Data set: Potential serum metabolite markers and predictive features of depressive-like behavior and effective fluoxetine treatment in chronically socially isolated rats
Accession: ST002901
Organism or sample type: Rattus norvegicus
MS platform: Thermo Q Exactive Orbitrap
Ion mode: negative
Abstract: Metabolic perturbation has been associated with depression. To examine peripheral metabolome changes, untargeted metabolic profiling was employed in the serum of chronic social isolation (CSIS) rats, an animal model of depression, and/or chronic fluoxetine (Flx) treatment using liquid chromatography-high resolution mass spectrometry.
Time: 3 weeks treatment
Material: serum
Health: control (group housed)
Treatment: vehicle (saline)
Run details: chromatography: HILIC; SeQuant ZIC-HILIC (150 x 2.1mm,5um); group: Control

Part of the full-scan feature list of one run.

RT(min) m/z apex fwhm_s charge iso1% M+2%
14.50 72.9933 6.6e4 329 - - -
14.50 243.1714 3.5e4 17 - - -
14.50 135.9722 3.0e4 192 - - -
14.50 262.9895 1.6e4 36 - - -
14.50 711.2211 1.5e4 10 - - -
14.50 185.1303 1.1e4 17 - - -
14.50 324.9240 1.1e4 46 - - -
14.55 134.8664 4.7e5 63 - - -
14.55 136.8644 1.8e5 83 - - -
14.55 138.8614 2.9e4 59 - - -
14.55 127.0049 1.2e4 89 - - -
14.55 342.9573 1.0e4 66 - - -
14.61 215.0334 6.9e4 116 - - -
14.61 242.0522 5.2e4 103 - - -
14.61 188.9500 4.6e4 146 - - -
14.61 146.9842 4.5e4 109 - - -
14.61 258.9157 3.5e4 119 - - -
14.61 326.9034 1.8e4 50 - - -
14.61 207.9192 1.3e4 109 - - -
14.61 199.9792 1.1e4 17 - - -
14.61 123.0294 8.9e3 156 - - -
14.61 299.9188 8.6e3 50 - - -
14.61 340.9603 8.2e3 109 - - -
14.61 166.0518 8.0e3 99 - - -
14.66 214.0495 8.3e4 17 - - -
14.66 89.0473 5.0e4 23 - - -
14.66 89.0161 3.4e4 83 - - -
14.66 131.0839 3.0e4 20 - - -
14.66 221.9740 2.8e4 20 - - -
14.66 216.0462 2.5e4 10 - - -
14.66 148.9811 1.4e4 103 - - -
14.66 292.9867 1.4e4 50 - - -
14.66 394.8905 1.3e4 50 - - -
14.72 126.9372 4.4e5 30 - - -
14.72 224.0782 1.3e5 17 - - -
14.72 268.1038 5.8e4 17 - - -
14.72 144.9605 3.1e4 129 - - -
14.72 160.8979 3.1e4 142 - - -
14.72 294.9533 1.9e4 60 - - -
14.72 253.1196 8.9e3 33 - - -
14.78 146.9398 4.7e5 126 - - -
14.78 89.0187 3.4e4 33 - - -
14.78 352.8536 3.1e4 13 - - -
14.78 180.9005 2.6e4 126 - - -
14.83 66.0097 5.9e4 93 - - -
14.83 258.1459 4.2e4 17 - - -
14.89 201.1364 3.2e5 13 1 6 -
14.89 89.0033 3.8e4 20 - - -
14.89 89.0346 2.4e4 33 - - -
14.94 158.9838 1.6e4 20 - - -
15.00 112.9387 1.7e5 13 - - -
15.00 170.8718 4.8e4 96 - - -
15.00 260.1250 1.5e4 13 - - -
15.00 114.9343 1.5e4 17 - - -
15.00 208.9616 1.2e4 46 - - -
15.05 61.9883 6.0e5 23 - - -
15.05 160.8430 2.0e5 36 - - -
15.05 203.0055 5.5e4 70 1 13 16
15.05 226.9665 5.2e4 66 1 13 -
15.05 270.9922 2.5e4 70 - - -
15.05 272.9589 2.2e4 36 - - -
15.05 121.9454 2.0e4 103 - - -
15.05 304.9089 1.9e4 76 - - -
15.05 170.8342 1.4e4 30 - - -
15.05 169.9056 1.2e4 13 - - -
15.05 175.9695 1.2e4 76 - - -
15.05 94.9815 1.1e4 109 - - -
15.05 362.9407 9.2e3 73 - - -
15.05 172.8310 9.1e3 23 - - -
15.11 132.8691 4.0e5 20 - - -
15.11 195.0893 6.8e4 17 - - -
15.11 245.1255 3.2e4 13 - - -
15.11 172.8686 2.6e4 100 - - -
15.11 129.0057 1.3e4 66 - - -
15.11 338.9794 1.2e4 50 - - -
15.11 158.9864 9.6e3 20 - - -
15.16 130.9848 1.7e5 70 - - -
15.16 274.1408 1.6e5 13 1 10 -
15.16 157.0002 3.8e4 66 1 17 21
15.16 128.8794 3.3e4 80 - - -
15.16 135.9462 2.6e4 20 - - -
15.16 132.9824 2.5e4 63 - - -
15.16 148.9508 1.7e4 76 - - -
15.16 296.1226 1.6e4 13 - - -
15.16 150.9480 1.0e4 56 - - -
15.16 354.8913 8.3e3 33 - - -
15.16 137.9417 8.0e3 17 - - -
15.22 101.0254 1.9e5 20 - - -
15.22 118.9054 1.7e5 33 - - -
15.22 159.9803 1.5e5 66 - - -
15.22 217.1198 1.0e5 13 - - -
15.22 89.0345 3.3e4 17 - - -
15.22 127.9406 1.5e4 119 - - -
15.22 171.9874 9.6e3 60 - - -
15.27 116.9085 1.9e5 89 - - -
15.27 221.0606 1.4e5 17 - - -
15.27 83.0255 7.0e4 66 - - -
15.27 223.1093 3.8e4 20 - - -
15.27 315.1674 3.4e4 17 - - -
15.27 102.9898 3.2e4 56 - - -
15.27 286.1044 2.8e4 13 - - -
15.27 211.9141 2.4e4 96 - - -
15.27 158.9728 8.3e3 53 - - -
15.27 215.0105 8.2e3 96 - - -
15.33 239.0169 4.5e5 13 - - -
15.33 75.0090 4.0e5 36 - - -
15.33 243.0237 1.9e5 13 - - -
15.33 283.1048 1.8e5 17 - - -
15.33 86.0002 1.8e5 50 - - -
15.33 247.0308 1.2e5 13 - - -
15.33 71.0139 8.2e4 30 - - -
15.33 214.1316 6.5e4 13 - - -
15.33 119.9483 6.4e4 103 - - -
15.33 260.9984 5.3e4 13 - - -
15.33 254.1124 4.2e4 17 - - -
15.33 241.0127 3.7e4 13 - - -
15.33 172.9950 3.0e4 63 1 22 -
15.33 265.0056 2.7e4 13 - - -
15.33 213.9112 1.9e4 56 - - -
15.33 101.9820 1.2e4 106 - - -
15.33 280.0284 8.0e3 20 - - -
15.38 174.0028 2.6e5 106 - - -
15.38 129.0207 2.9e4 46 - - -
15.38 131.9857 2.7e4 56 - - -
15.38 131.0838 2.2e4 17 - - -
15.38 156.0678 1.2e4 186 - - -
15.38 177.0129 1.1e4 60 - - -
15.38 122.8997 8.8e3 116 - - -
15.44 129.0570 3.4e5 33 - - -
15.44 187.1207 1.3e5 13 - - -
15.44 89.0472 5.0e4 23 - - -
15.44 160.9837 2.1e4 60 - - -
15.44 112.9830 2.0e4 66 - - -
15.44 166.0631 1.6e4 20 - - -
15.44 258.1821 1.5e4 17 - - -
15.44 122.0737 1.5e4 30 - - -
15.44 301.1515 9.5e3 23 - - -
15.44 197.0228 8.8e3 56 - - -
15.44 176.8441 8.1e3 40 - - -
15.49 257.1258 7.7e4 13 - - -
15.49 89.0019 3.3e4 27 - - -
15.49 233.9306 1.1e4 40 - - -
15.49 87.0207 1.1e4 40 - - -
15.49 136.9110 1.1e4 139 - - -
15.49 192.9334 9.5e3 149 - - -
15.49 303.2328 8.1e3 43 - - -
15.55 61.9883 6.1e5 43 - - -
15.55 146.9671 3.9e5 109 - - -
15.55 286.1884 5.9e4 13 - - -
15.55 89.0472 5.0e4 43 - - -
15.55 284.1615 2.4e4 27 - - -
15.55 94.9258 1.6e4 106 - - -
15.55 183.8491 1.2e4 30 - - -
15.60 132.8691 5.0e5 46 - - -
15.66 75.0090 3.8e5 23 - - -
15.66 244.1304 4.4e4 20 - - -
15.66 197.9639 3.9e4 103 - - -
15.72 129.0571 3.0e5 17 - - -
15.72 302.1470 3.0e5 13 1 13 -
15.72 91.0294 1.7e5 33 - - -
15.72 71.0139 7.9e4 20 - - -
15.72 89.0027 5.5e4 76 - - -
15.72 138.0321 2.8e4 113 - - -
15.72 92.9286 2.7e4 103 - - -
15.72 324.1292 2.2e4 13 - - -
15.72 180.9184 1.5e4 60 - - -
15.72 256.9366 8.5e3 30 - - -
15.77 172.1102 2.2e5 13 - - -
15.77 186.1256 2.1e5 17 - - -
15.77 118.9054 1.8e5 83 - - -
15.77 145.0994 8.7e4 20 - - -
15.77 178.9212 5.7e4 80 - - -
15.77 112.9895 3.8e4 27 - - -
15.77 214.8977 2.3e4 63 - - -
15.77 112.9920 1.7e4 23 - - -
15.77 197.8905 1.6e4 40 - - -
15.77 89.0078 1.0e4 136 - - -
15.77 95.0258 9.2e3 136 - - -
15.83 162.8402 4.0e5 13 - - -
15.83 164.8370 1.2e5 13 - - -
15.83 187.8618 9.0e4 17 - - -
15.83 201.1252 8.4e4 13 - - -
15.83 189.8589 6.8e4 13 - - -
15.83 126.8823 5.4e4 96 - - -
15.83 297.1201 4.4e4 10 - - -
15.83 164.9484 3.2e4 17 - - -
15.83 159.8797 3.1e4 13 - - -
15.83 161.8767 2.5e4 13 - - -
15.83 158.8478 2.5e4 17 - - -
15.83 141.8692 2.4e4 13 - - -
15.83 216.9098 2.3e4 13 - - -
15.83 143.8662 1.8e4 17 - - -
15.83 216.8945 1.8e4 37 - - -
15.83 196.8856 1.7e4 17 - - -
15.83 186.9302 1.6e4 13 - - -
15.83 168.8372 1.4e4 17 - - -
15.83 152.8961 1.3e4 13 - - -
15.83 214.8807 1.2e4 23 - - -
15.83 147.9431 1.2e4 99 - - -
15.83 208.9742 1.1e4 23 - - -
15.83 208.9352 9.7e3 43 - - -
15.83 166.8342 8.8e3 17 - - -
15.83 178.8438 8.4e3 43 - - -
15.83 125.8744 8.3e3 43 - - -
15.88 231.9319 1.9e5 53 - - -
15.88 203.1045 1.1e5 13 - - -
15.88 98.9568 5.2e4 20 - - -
15.88 202.1205 3.4e4 13 - - -
15.88 187.9425 3.2e4 46 - - -
15.88 112.9829 1.6e4 33 - - -
15.88 254.9170 1.2e4 13 - - -
15.88 181.9387 1.2e4 17 - - -
15.88 154.9199 1.0e4 13 - - -
15.94 274.1408 5.8e5 13 1 12 -
15.94 187.1208 5.0e5 20 1 7 -
15.94 126.9372 4.7e5 17 - - -
15.94 296.1225 6.0e4 13 - - -
15.94 255.1076 2.6e4 17 - - -
15.94 232.9319 2.2e4 109 - - -
16.10 137.0367 3.0e5 10 1 10 3
16.10 135.0312 2.9e5 30 - - -
16.10 91.0293 1.8e5 10 - - -
16.10 154.0718 1.4e5 16 - - -
16.10 154.0533 1.1e5 10 - - -
16.10 71.0139 8.8e4 26 - - -
16.10 154.1138 8.6e4 13 - - -
16.10 212.0214 5.0e4 23 - - -
16.10 109.0420 4.9e4 23 - - -
16.10 274.0114 4.3e4 20 - - -
16.10 222.0377 4.1e4 13 - - -
16.10 176.0449 2.5e4 23 - - -
16.10 180.0604 2.4e4 96 - - -
16.10 155.0474 2.3e4 99 - - -
16.10 347.0873 2.0e4 13 - - -
16.10 252.0297 1.8e4 13 - - -
16.10 268.0426 1.6e4 13 - - -
16.10 136.0415 1.5e4 247 - - -
16.10 580.7800 1.4e4 20 - - -
16.10 129.9375 1.3e4 89 - - -
16.10 147.9403 1.2e4 66 - - -
16.10 334.1254 9.8e3 20 - - -
16.10 118.0173 9.4e3 53 - - -
16.10 121.0723 8.2e3 129 - - -
16.16 331.1135 5.7e5 13 1 13 -
16.16 318.1426 4.5e5 13 - - -
16.16 222.0500 4.4e5 20 1 9 -
16.16 162.0710 4.3e5 13 - - -
16.16 133.0155 2.4e5 20 - - -
16.16 147.0311 2.4e5 20 - - -
16.16 253.9870 2.3e5 16 - - -
16.16 217.0581 2.1e5 20 1 7 -
16.16 118.0816 2.0e5 13 - - -
16.16 118.0425 1.9e5 13 - - -
16.16 340.1246 1.9e5 13 - - -
16.16 162.0772 1.7e5 13 - - -
16.16 136.0528 1.7e5 13 - - -
16.16 93.0466 1.1e5 13 - - -
16.16 268.0548 9.3e4 13 - - -
16.16 363.0507 7.8e4 13 - - -
16.16 108.0579 7.6e4 13 - - -
16.16 190.0396 6.6e4 20 - - -
16.16 231.0611 5.9e4 16 - - -
16.16 282.0052 5.5e4 16 - - -
16.16 100.0576 5.2e4 13 - - -
16.16 518.1200 5.1e4 13 - - -
16.16 294.9899 4.7e4 16 - - -
16.16 81.0463 4.3e4 13 - - -
16.16 209.9977 4.1e4 20 - - -
16.16 216.1357 4.1e4 16 - - -
16.16 262.9981 4.0e4 16 - - -
16.16 508.1649 3.7e4 13 - - -
16.16 284.0022 3.5e4 13 - - -
16.16 244.0938 3.3e4 13 - - -
16.16 399.1011 3.2e4 16 - - -
16.16 115.0050 3.0e4 23 - - -
16.16 226.0698 2.9e4 13 - - -
16.16 175.0257 2.6e4 16 - - -
16.16 192.0368 2.6e4 13 - - -
16.16 379.0501 2.3e4 16 - - -
16.16 72.0091 2.1e4 16 - - -
16.16 112.0167 1.9e4 245 - - -
16.16 251.9919 1.5e4 13 - - -
16.16 89.0081 1.5e4 26 - - -
16.16 255.9873 1.4e4 16 - - -
16.16 127.0534 1.4e4 16 - - -
16.16 408.1126 1.4e4 16 - - -
16.16 127.0047 1.3e4 36 - - -
16.16 119.0264 1.3e4 43 - - -
16.16 77.0155 1.3e4 49 - - -
16.16 103.0047 1.2e4 83 - - -
16.16 164.8919 1.2e4 103 - - -
16.16 199.0270 1.1e4 33 - - -
16.21 315.9661 2.8e4 16 - - -
16.21 372.0617 2.2e4 16 - - -
16.21 80.9752 1.9e4 313 - - -
16.21 214.0183 1.8e4 20 - - -
16.21 248.0511 1.7e4 20 - - -
16.21 102.0207 1.4e4 521 - - -
16.21 129.0319 9.8e3 103 - - -
16.21 385.0327 8.1e3 16 - - -
16.27 239.0400 9.9e4 26 - - -
16.27 290.0369 3.3e4 23 - - -
16.27 243.9581 1.4e4 23 - - -
16.27 88.9887 1.3e4 30 - - -
16.32 126.9372 4.6e5 36 - - -
16.32 101.0254 2.3e5 66 - - -
16.32 86.0002 1.7e5 86 - - -
16.32 260.1249 7.3e4 13 - - -
16.32 266.0756 5.5e4 23 - - -
16.32 112.9903 3.3e4 59 - - -
16.32 203.9372 2.8e4 712 - - -
16.38 174.0028 1.3e5 13 - - -
16.38 73.9708 8.5e4 222 - - -
16.38 89.0477 6.1e4 20 - - -
16.38 66.0097 5.5e4 93 - - -
16.38 115.9220 9.4e3 13 - - -
16.43 201.0388 1.5e5 30 - - -
16.43 269.0877 1.1e5 33 1 6 -
16.43 89.0021 5.1e4 23 - - -
16.43 285.1180 3.4e4 23 - - -
16.43 148.9922 2.5e4 70 - - -
16.43 156.0062 1.3e4 33 - - -
16.43 265.1477 8.4e3 73 - - -
16.48 263.1359 2.5e5 13 - - -
16.48 369.1979 2.2e5 16 1 14 -
16.48 357.2243 2.1e5 10 - - -
16.48 132.0808 1.8e5 13 - - -
16.48 182.1100 1.6e5 13 - - -
16.48 319.0345 1.5e5 16 1 15 -
16.48 577.3413 1.5e5 10 - - -
16.48 273.0291 1.5e5 16 - - -
16.48 114.0573 1.0e5 16 - - -
16.48 209.0815 9.5e4 16 - - -
16.48 437.2475 8.7e4 13 - - -
16.48 229.1183 7.7e4 13 - - -
16.48 165.0899 5.8e4 10 - - -
16.48 447.1407 5.7e4 13 - - -
16.48 584.3238 5.5e4 16 - - -
16.48 182.1158 5.1e4 13 - - -
16.48 557.3041 4.8e4 16 1 28 35
16.48 611.3603 4.1e4 16 - - -
16.48 383.1925 4.0e4 16 - - -
16.48 415.2037 3.4e4 16 - - -
16.48 287.0847 3.3e4 16 - - -
16.48 303.0622 2.7e4 13 - - -
16.48 328.1737 2.6e4 16 - - -
16.48 379.2061 2.5e4 13 - - -
16.48 149.0254 2.5e4 76 - - -
16.48 178.0518 2.4e4 233 - - -
16.48 151.0412 2.3e4 116 - - -
16.48 257.0659 2.2e4 13 - - -
16.48 287.0973 2.1e4 13 - - -
16.48 185.1187 1.9e4 43 - - -
16.48 211.0788 1.8e4 20 - - -
16.48 164.0724 1.7e4 16 - - -
16.48 230.9971 1.6e4 76 - - -
16.48 127.0048 1.5e4 26 - - -
16.48 118.0312 1.1e4 113 - - -
16.48 140.0112 1.1e4 46 - - -
16.48 142.9828 1.1e4 26 - - -
16.54 75.0090 4.5e5 63 1 3 -
16.54 173.1114 2.5e5 16 - - -
16.54 173.0828 4.1e4 16 - - -
16.54 251.1000 3.8e4 16 - - -
16.54 236.1002 3.6e4 16 - - -
16.54 589.3149 3.5e4 13 - - -
16.54 138.0319 3.3e4 26 - - -
16.54 194.0829 2.4e4 23 - - -
16.54 141.0205 2.0e4 43 - - -
16.54 112.0054 1.8e4 72 - - -
16.54 171.1034 1.7e4 39 - - -
16.54 146.0258 1.5e4 26 - - -
16.54 159.0307 1.5e4 46 - - -
16.54 94.0395 1.3e4 690 - - -
16.54 171.0672 1.3e4 66 - - -
16.54 115.0221 1.2e4 243 - - -
16.54 192.9334 1.1e4 56 - - -
16.59 202.1205 3.0e5 13 - - -
16.59 61.9882 2.8e5 10 - - -
16.59 342.1895 1.1e5 13 - - -
16.59 169.0763 6.0e4 13 - - -
16.59 280.0914 4.9e4 13 - - -
16.59 89.0345 4.7e4 49 - - -
16.59 89.0151 3.9e4 23 - - -
16.59 187.0428 2.7e4 40 - - -
16.59 258.0818 1.7e4 23 - - -
16.59 152.0363 1.1e4 46 - - -
16.59 153.0316 9.8e3 63 - - -
16.59 387.0221 8.3e3 20 - - -
16.59 352.8533 8.1e3 30 - - -
16.65 189.1253 6.0e5 13 - - -
16.65 236.0656 1.6e5 13 - - -
16.65 253.0557 8.0e4 17 - - -
16.65 314.0082 4.7e4 13 - - -
16.65 348.1412 3.4e4 13 - - -
16.65 115.0162 2.5e4 577 - - -
16.65 317.1465 2.0e4 10 - - -
16.70 174.0028 1.4e5 13 - - -
16.70 89.0480 5.4e4 33 - - -
16.70 240.9113 1.0e4 30 - - -
